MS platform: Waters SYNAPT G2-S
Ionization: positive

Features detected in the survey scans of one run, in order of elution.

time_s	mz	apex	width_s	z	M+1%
18	843.693	7.0e2	29	-	-
18	505.104	4.8e2	52	-	-
23	836.764	5.9e2	42	-	-
27	188.176	4.7e2	52	-	-
27	158.155	3.7e2	49	-	-
31	210.160	6.0e2	24	-	-
31	170.129	4.5e2	24	-	-
31	314.799	4.5e2	57	-	-
31	244.787	4.2e2	40	-	-
31	431.392	3.8e2	54	-	-
35	783.146	5.5e2	29	-	-
35	322.213	5.3e2	40	-	-
35	787.626	4.6e2	29	-	-
35	632.113	4.2e2	57	-	-
35	227.201	3.5e2	33	-	-
35	349.331	3.3e2	29	-	-
38	537.482	6.1e2	40	-	-
38	782.156	5.9e2	37	-	-
38	441.322	4.3e2	33	-	-
38	228.231	3.0e2	29	-	-
43	836.241	1.7e3	40	-	-
43	829.657	8.0e2	37	-	-
43	326.964	4.6e2	37	-	-
43	283.049	4.2e2	36	-	-
47	707.138	1.2e3	32	-	-
47	732.545	4.5e2	24	-	-
47	336.688	4.3e2	29	-	-
52	832.690	6.2e2	49	-	-
52	376.934	4.5e2	29	-	-
55	731.127	7.0e2	57	-	-
60	311.205	7.0e2	37	-	-
60	224.128	5.2e2	40	-	-
60	100.077	4.8e2	20	-	-
60	356.685	4.5e2	32	-	-
60	541.254	4.3e2	32	-	-
60	260.761	3.9e2	44	-	-
60	297.217	3.8e2	24	-	-
64	781.136	7.1e2	54	-	-
64	290.206	4.2e2	24	-	-
67	305.154	6.6e2	29	-	-
67	213.848	6.4e2	40	-	-
80	175.149	4.3e3	26	-	-
80	133.065	3.9e3	12	-	-
80	135.117	3.1e3	22	-	-
84	234.186	3.2e3	22	-	-
84	159.117	2.9e3	17	-	-
89	173.133	1.9e3	17	-	-
114	177.112	5.5e3	46	-	-
114	565.362	4.6e3	12	-	-
114	353.247	4.3e3	38	-	-
114	119.061	3.5e3	38	-	-
114	106.029	2.3e3	33	-	-
114	372.231	2.1e3	42	-	-
119	349.183	5.3e3	38	-	-
119	594.282	3.6e3	17	-	-
123	552.309	5.9e3	16	-	-
123	515.313	5.4e3	17	-	-
123	335.237	5.1e3	26	-	-
123	363.217	3.4e3	16	-	-
123	122.024	2.8e3	24	-	-
123	159.117	1.9e3	17	-	-
126	514.283	4.5e3	29	-	-
126	664.456	2.5e3	50	-	-
126	701.408	2.5e3	66	-	-
126	537.268	1.9e3	16	-	-
126	695.358	1.4e3	16	-	-
126	371.256	1.2e3	42	-	-
131	574.221	5.4e3	21	1	34
131	473.264	4.5e3	26	-	-
131	799.548	3.0e3	54	-	-
131	322.134	2.2e3	29	-	-
131	357.261	2.1e3	29	-	-
131	376.258	1.6e3	21	-	-
131	195.122	1.5e3	24	-	-
131	285.334	1.2e3	76	-	-
135	499.236	6.4e3	33	-	-
135	437.235	5.5e3	46	-	-
135	388.253	4.3e3	38	-	-
135	453.167	3.5e3	26	-	-
135	848.546	2.8e3	30	1	38
135	467.356	2.6e3	26	-	-
135	288.289	2.5e3	37	-	-
135	401.286	2.5e3	21	-	-
135	335.279	2.4e3	29	-	-
135	849.504	2.3e3	37	-	-
135	485.357	2.3e3	33	-	-
135	445.313	2.2e3	29	-	-
135	329.208	2.1e3	29	-	-
135	239.149	2.0e3	37	-	-
135	485.387	2.0e3	29	-	-
135	237.134	2.0e3	54	-	-
135	780.151	1.7e3	47	-	-
135	595.366	1.6e3	24	-	-
135	607.385	1.6e3	33	-	-
135	489.341	1.4e3	33	-	-
135	679.437	1.2e3	17	-	-
140	232.083	3.2e3	38	-	-
140	547.331	3.2e3	26	-	-
140	573.439	2.8e3	33	-	-
140	726.447	2.8e3	30	-	-
140	613.338	2.6e3	30	-	-
140	529.413	2.5e3	33	-	-
140	705.517	2.4e3	25	-	-
140	661.490	2.4e3	34	-	-
140	154.050	2.4e3	22	-	-
140	793.568	1.7e3	38	-	-
140	746.562	1.7e3	22	-	-
140	639.395	1.6e3	33	-	-
140	153.103	1.3e3	45	-	-
140	108.045	1.2e3	22	-	-
140	112.896	1.2e3	21	-	-
140	446.399	1.2e3	30	-	-
140	820.590	1.1e3	29	-	-
140	767.491	1.0e3	42	-	-
140	683.418	1.0e3	17	-	-
144	813.493	3.1e3	42	-	-
144	194.154	3.1e3	155	-	-
144	635.258	2.9e3	54	-	-
144	823.546	2.4e3	50	-	-
144	701.396	2.3e3	26	-	-
144	770.472	2.1e3	17	-	-
144	831.495	1.8e3	38	-	-
144	167.118	1.7e3	37	-	-
144	786.502	1.5e3	43	-	-
144	551.631	1.4e3	29	-	-
144	785.452	1.4e3	43	-	-
144	742.070	1.3e3	21	-	-
144	751.115	1.3e3	21	-	-
144	181.170	1.1e3	106	-	-
144	567.329	1.0e3	29	-	-
149	828.511	6.3e3	21	-	-
149	724.100	2.8e3	34	-	-
149	389.185	2.6e3	38	-	-
149	708.125	2.6e3	34	-	-
149	341.183	2.6e3	42	-	-
149	666.138	2.5e3	38	-	-
149	284.114	2.4e3	33	-	-
149	813.566	2.2e3	42	2	95
149	836.593	2.1e3	63	-	-
149	634.194	2.0e3	50	-	-
149	303.109	2.0e3	33	-	-
149	677.186	2.0e3	148	-	-
149	652.165	1.9e3	148	-	-
149	710.124	1.9e3	30	-	-
149	359.174	1.8e3	33	-	-
149	613.178	1.8e3	50	-	-
149	288.216	1.8e3	33	-	-
149	792.057	1.7e3	30	-	-
149	747.528	1.5e3	30	-	-
149	296.295	1.5e3	89	-	-
149	777.539	1.3e3	34	-	-
149	651.172	1.2e3	21	-	-
149	631.112	1.2e3	35	-	-
149	752.232	1.2e3	29	-	-
149	379.143	1.1e3	29	-	-
149	124.025	8.9e2	30	-	-
152	618.280	5.6e3	50	-	-
152	472.341	3.8e3	37	-	-
152	122.072	3.5e3	33	-	-
152	357.158	2.4e3	45	-	-
152	705.130	2.2e3	47	1	72
152	779.149	2.1e3	50	-	-
152	325.212	1.3e3	63	-	-
152	804.492	1.2e3	25	-	-
152	323.196	1.1e3	63	-	-
152	774.558	1.1e3	63	-	-
152	503.107	1.1e3	43	-	-
156	139.098	6.0e3	30	-	-
156	489.315	1.7e3	25	-	-
156	494.255	1.6e3	55	-	-
156	781.146	1.3e3	50	-	-
156	341.017	1.3e3	38	-	-
156	308.185	9.8e2	94	-	-
161	428.372	5.9e3	33	1	27
161	533.340	3.7e3	21	-	-
161	848.552	3.1e3	38	-	-
161	522.285	2.9e3	17	-	-
161	770.044	2.5e3	16	-	-
161	803.534	1.9e3	17	-	-
161	799.521	1.5e3	50	-	-
161	836.612	1.5e3	59	-	-
165	540.280	4.5e3	75	-	-
165	730.537	3.9e3	37	-	-
165	577.364	3.1e3	35	-	-
165	555.349	2.6e3	17	-	-
165	446.325	2.4e3	26	-	-
165	688.348	1.8e3	26	-	-
165	737.450	1.5e3	63	-	-
165	580.302	1.1e3	46	-	-
165	782.501	1.0e3	47	-	-
170	398.325	6.2e3	25	1	30
170	422.326	2.1e3	21	-	-
170	788.600	1.0e3	21	-	-
170	402.354	9.4e2	35	-	-
173	574.350	5.6e3	42	1	38
173	518.233	5.1e3	30	1	32
173	666.141	4.7e3	47	1	28
173	126.023	4.6e3	92	-	-
173	650.167	3.7e3	144	-	-
173	413.265	3.6e3	68	-	-
